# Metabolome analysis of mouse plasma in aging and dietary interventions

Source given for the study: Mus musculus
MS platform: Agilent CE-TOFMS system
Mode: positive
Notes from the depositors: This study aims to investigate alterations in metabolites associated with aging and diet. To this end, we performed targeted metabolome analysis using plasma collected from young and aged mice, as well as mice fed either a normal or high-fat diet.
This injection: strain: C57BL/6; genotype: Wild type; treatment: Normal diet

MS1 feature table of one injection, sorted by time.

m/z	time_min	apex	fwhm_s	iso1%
66.029	47.36	8.9e3	6	-
66.399	47.36	6.2e3	6	-
116.996	47.36	5.4e3	17	-
162.995	47.36	4.7e3	33	-
135.027	47.36	3.4e3	35	-
66.253	47.39	7.7e3	11	-
153.035	47.41	6.6e3	5	-
297.245	47.44	2.7e3	8	-
425.220	47.45	6.9e3	20	-
65.939	47.46	1.0e4	4	-
425.213	47.46	6.5e3	9	-
97.171	47.46	3.9e3	19	-
64.980	47.47	2.7e3	13	-
67.332	47.48	2.7e3	7	-
107.072	47.51	4.0e3	16	-
267.228	47.51	2.6e3	16	-
66.019	47.52	8.8e3	6	-
55.037	47.53	1.0e4	9	-
67.162	47.53	3.5e3	7	-
66.898	47.55	3.5e3	7	-
66.691	47.56	4.2e3	5	-
153.035	47.58	6.9e3	3	-
67.276	47.58	2.8e3	6	-
97.211	47.58	2.6e3	7	-
67.351	47.58	2.6e3	4	-
116.991	47.59	6.1e3	9	-
67.016	47.59	3.2e3	9	-
66.832	47.60	3.8e3	10	-
297.239	47.60	2.9e3	13	-
87.078	47.60	2.5e3	16	-
66.230	47.61	8.2e3	4	-
97.170	47.61	4.0e3	9	-
65.986	47.62	9.2e3	10	-
67.318	47.63	2.6e3	6	-
65.939	47.65	9.8e3	7	-
68.019	47.65	4.2e3	21	-
97.216	47.66	2.6e3	7	-
69.000	47.68	5.3e3	5	-
66.474	47.69	5.3e3	7	-
66.945	47.69	3.4e3	4	-
425.213	47.70	6.7e3	5	-
116.996	47.77	5.2e3	12	-
182.038	47.77	2.9e3	6	-
66.912	47.79	3.5e3	5	-
67.247	47.79	3.0e3	8	-
153.031	47.80	7.2e3	6	-
107.072	47.81	4.3e3	20	-
297.245	47.81	2.7e3	28	-
65.921	47.83	1.0e4	7	-
83.149	47.83	2.7e3	13	-
97.211	47.85	3.1e3	7	-
87.081	47.85	2.7e3	37	-
67.280	47.87	2.7e3	4	-
67.328	47.87	2.6e3	6	-
84.962	47.89	3.1e3	37	-
66.196	47.91	1.0e4	7	-
66.371	47.92	6.2e3	6	-
66.512	47.92	5.3e3	9	-
68.021	47.92	4.2e3	13	-
107.069	47.93	3.2e3	4	-
66.300	47.95	7.1e3	5	-
153.035	47.95	7.0e3	7	-
67.380	47.95	2.6e3	4	-
66.465	47.96	5.7e3	7	-
66.756	47.96	3.9e3	5	-
153.031	47.98	7.0e3	31	-
66.531	47.98	5.2e3	6	-
162.995	48.00	4.8e3	29	-
66.582	48.05	4.9e3	5	-
66.771	48.05	4.0e3	5	-
66.024	48.06	9.1e3	11	-
116.996	48.08	5.4e3	5	-
135.024	48.08	3.0e3	12	-
425.219	48.09	7.1e3	11	-
153.035	48.09	6.8e3	17	-
66.300	48.11	6.9e3	6	-
67.323	48.11	2.6e3	5	-
66.196	48.17	1.3e4	8	-
425.213	48.18	6.5e3	8	-
68.019	48.19	4.3e3	19	-
67.162	48.20	3.5e3	5	-
66.978	48.20	3.3e3	9	-
183.211	48.20	2.6e3	41	-
66.230	48.23	8.6e3	4	-
162.990	48.27	4.4e3	5	-
107.072	48.27	3.6e3	41	-
97.171	48.29	6.4e3	63	-
67.337	48.29	2.6e3	6	-
165.014	48.30	2.6e3	57	-
64.905	48.31	2.6e3	12	-
65.888	48.32	1.0e4	4	-
55.037	48.32	1.0e4	4	-
67.304	48.35	2.8e3	10	-
68.076	48.35	2.7e3	6	-
311.260	48.36	4.3e3	5	-
66.888	48.36	3.4e3	7	-
67.030	48.36	3.1e3	5	-
385.291	48.38	2.6e3	91	-
135.027	48.39	3.5e3	38	-
65.822	48.41	1.2e4	6	-
